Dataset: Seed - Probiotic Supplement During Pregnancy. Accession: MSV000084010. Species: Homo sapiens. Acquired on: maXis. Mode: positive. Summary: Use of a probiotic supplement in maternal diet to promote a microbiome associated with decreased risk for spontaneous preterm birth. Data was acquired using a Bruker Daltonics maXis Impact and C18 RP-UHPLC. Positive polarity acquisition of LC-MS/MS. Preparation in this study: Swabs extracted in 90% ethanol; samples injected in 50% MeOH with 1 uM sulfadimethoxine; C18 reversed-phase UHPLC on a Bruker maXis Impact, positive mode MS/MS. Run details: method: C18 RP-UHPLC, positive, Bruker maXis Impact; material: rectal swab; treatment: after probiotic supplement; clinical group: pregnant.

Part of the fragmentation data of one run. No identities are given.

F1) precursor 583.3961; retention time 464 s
strong (>30%): 583.3955
weak (<5%): 580.3877 581.3618 581.4310

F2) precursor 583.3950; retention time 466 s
strong (>30%): 583.3954
weak (<5%): 581.3757

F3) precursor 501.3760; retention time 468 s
strong (>30%): 498.2767 501.3759
medium (5-30%): 442.2104 499.2812 499.3761
weak (<5%): 95.0863 443.2123 498.3756

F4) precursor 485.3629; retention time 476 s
strong (>30%): 485.3595
medium (5-30%): 443.3152 482.3733 483.3763
weak (<5%): 83.0861 345.2127 482.3300

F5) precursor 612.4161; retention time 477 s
strong (>30%): 612.4145
medium (5-30%): 609.3448 610.3483
weak (<5%): 315.1006 317.1769 554.3704 609.4100 609.8452 609.9156

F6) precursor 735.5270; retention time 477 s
strong (>30%): 735.5260
weak (<5%): 337.0975 365.1349 425.2563 556.4567 732.4667 732.5195 733.5095

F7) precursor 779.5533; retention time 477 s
strong (>30%): 779.5519
weak (<5%): 149.0591 163.0787 337.1079 776.4896 776.5246 777.5224

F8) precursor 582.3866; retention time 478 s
strong (>30%): 582.3871
medium (5-30%): 262.9959 579.3871
weak (<5%): 95.0840 216.9884 235.0029 271.1458 579.2939 579.4503 580.3615 580.4142

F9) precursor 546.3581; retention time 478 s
strong (>30%): 546.3574
medium (5-30%): 337.1055 543.3809 544.3702 544.4692

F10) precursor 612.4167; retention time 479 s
strong (>30%): 612.4163
medium (5-30%): 609.3434
weak (<5%): 269.1353 283.2638 315.0950 317.1779 331.0959 553.3654 609.4134 609.8477 610.3479

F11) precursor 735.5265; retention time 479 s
strong (>30%): 735.5265
weak (<5%): 89.0578 337.1072 732.4598 733.0015 733.4844 733.5264

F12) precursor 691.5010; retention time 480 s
strong (>30%): 691.5009
weak (<5%): 337.1033 391.2565 688.4688 688.7411 689.3726 689.4889
